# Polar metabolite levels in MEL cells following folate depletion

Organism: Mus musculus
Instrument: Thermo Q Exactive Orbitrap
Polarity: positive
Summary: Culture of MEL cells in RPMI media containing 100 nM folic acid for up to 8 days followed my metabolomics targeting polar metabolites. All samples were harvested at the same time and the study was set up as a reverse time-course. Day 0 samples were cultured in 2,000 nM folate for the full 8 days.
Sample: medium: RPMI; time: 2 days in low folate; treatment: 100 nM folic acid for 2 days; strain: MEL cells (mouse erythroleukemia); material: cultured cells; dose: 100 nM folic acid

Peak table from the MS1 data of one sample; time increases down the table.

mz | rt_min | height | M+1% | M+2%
248.237 | 3.65 | 1.1e5 | - | -
250.050 | 3.65 | 9.0e4 | - | -
246.133 | 3.65 | 8.4e4 | - | -
254.160 | 3.65 | 7.8e4 | - | -
300.155 | 3.65 | 7.7e4 | - | -
795.606 | 3.65 | 7.5e4 | - | -
131.118 | 3.65 | 7.4e4 | - | -
170.141 | 3.65 | 7.4e4 | - | -
228.123 | 3.65 | 7.0e4 | - | -
755.538 | 3.65 | 6.9e4 | - | -
233.149 | 3.67 | 1.3e5 | - | -
170.072 | 3.67 | 1.2e5 | - | -
124.076 | 3.67 | 1.0e5 | - | -
304.259 | 3.69 | 1.2e5 | - | -
170.022 | 3.69 | 8.8e4 | - | -
272.078 | 3.72 | 2.7e5 | - | -
116.070 | 3.72 | 1.1e5 | - | -
184.133 | 3.72 | 7.8e4 | - | -
170.076 | 3.74 | 3.3e5 | - | -
273.070 | 3.74 | 8.4e4 | - | -
550.628 | 3.74 | 7.1e4 | - | -
312.130 | 3.75 | 1.5e5 | - | -
279.133 | 3.75 | 7.7e4 | - | -
241.093 | 3.77 | 6.9e5 | 9 | -
128.953 | 3.77 | 5.3e5 | - | -
130.059 | 3.77 | 1.4e5 | - | -
344.181 | 3.77 | 8.7e4 | - | -
357.213 | 3.77 | 7.8e4 | - | -
73.076 | 3.79 | 3.3e5 | - | -
154.097 | 3.79 | 1.5e5 | - | -
143.081 | 3.79 | 1.4e5 | - | -
101.071 | 3.79 | 1.4e5 | - | -
181.108 | 3.79 | 1.1e5 | - | -
209.102 | 3.79 | 1.1e5 | - | -
138.066 | 3.79 | 7.4e4 | - | -
97.076 | 3.79 | 7.3e4 | - | -
355.116 | 3.79 | 7.0e4 | - | -
150.055 | 3.82 | 5.8e5 | - | -
229.199 | 3.82 | 2.1e5 | - | -
157.170 | 3.82 | 2.0e5 | - | -
70.065 | 3.84 | 8.0e4 | - | -
238.180 | 3.84 | 7.7e4 | - | -
124.039 | 3.86 | 2.6e5 | - | -
211.169 | 3.86 | 7.3e4 | - | -
238.093 | 3.89 | 2.3e5 | - | -
205.086 | 3.89 | 7.8e4 | - | -
164.092 | 3.89 | 6.8e4 | - | -
150.112 | 3.91 | 8.4e5 | 7 | -
269.160 | 3.91 | 9.8e4 | - | -
732.588 | 3.91 | 9.7e4 | - | -
163.098 | 3.91 | 8.6e4 | - | -
136.021 | 3.94 | 7.7e4 | - | -
156.102 | 3.94 | 6.8e4 | - | -
274.139 | 3.96 | 2.2e5 | - | -
319.197 | 4.03 | 2.8e5 | 14 | -
262.201 | 4.03 | 8.5e4 | - | -
229.097 | 4.06 | 4.6e5 | 14 | -
272.124 | 4.06 | 8.0e4 | - | -
172.097 | 4.06 | 8.0e4 | - | -
188.092 | 4.08 | 8.4e4 | - | -
114.055 | 4.08 | 8.1e4 | - | -
85.076 | 4.11 | 2.9e5 | - | -
296.135 | 4.13 | 1.1e5 | - | -
208.169 | 4.13 | 7.1e4 | - | -
203.102 | 4.16 | 7.9e5 | 9 | -
248.160 | 4.16 | 7.2e5 | 12 | -
251.077 | 4.16 | 3.1e5 | - | -
227.102 | 4.16 | 1.1e5 | - | -
349.208 | 4.16 | 1.0e5 | - | -
193.133 | 4.16 | 7.2e4 | - | -
128.071 | 4.16 | 7.1e4 | - | -
258.108 | 4.18 | 4.7e5 | 11 | -
242.222 | 4.18 | 1.3e5 | - | -
249.061 | 4.18 | 7.7e4 | - | -
74.060 | 4.18 | 7.5e4 | - | -
156.138 | 4.21 | 7.3e4 | - | -
246.133 | 4.23 | 1.0e5 | - | -
112.050 | 4.25 | 2.6e5 | - | -
288.082 | 4.25 | 2.3e5 | - | -
180.086 | 4.25 | 2.1e5 | - | -
98.071 | 4.25 | 9.7e4 | - | -
170.092 | 4.25 | 8.7e4 | - | -
163.098 | 4.25 | 8.0e4 | - | -
145.097 | 4.25 | 6.8e4 | - | -
264.144 | 4.28 | 4.4e5 | 14 | -
219.134 | 4.33 | 1.6e5 | - | -
155.081 | 4.35 | 7.6e5 | 8 | -
180.065 | 4.35 | 5.9e5 | 9 | -
189.123 | 4.35 | 2.3e5 | - | -
304.150 | 4.35 | 7.9e4 | - | -
796.618 | 4.35 | 7.4e4 | - | -
112.039 | 4.35 | 7.2e4 | - | -
152.057 | 4.38 | 2.8e5 | - | -
367.161 | 4.38 | 2.0e5 | - | -
175.107 | 4.38 | 1.4e5 | - | -
90.055 | 4.38 | 1.1e5 | - | -
220.129 | 4.38 | 9.7e4 | - | -
158.117 | 4.38 | 9.1e4 | - | -
136.023 | 4.38 | 9.0e4 | - | -
148.982 | 4.38 | 8.9e4 | - | -
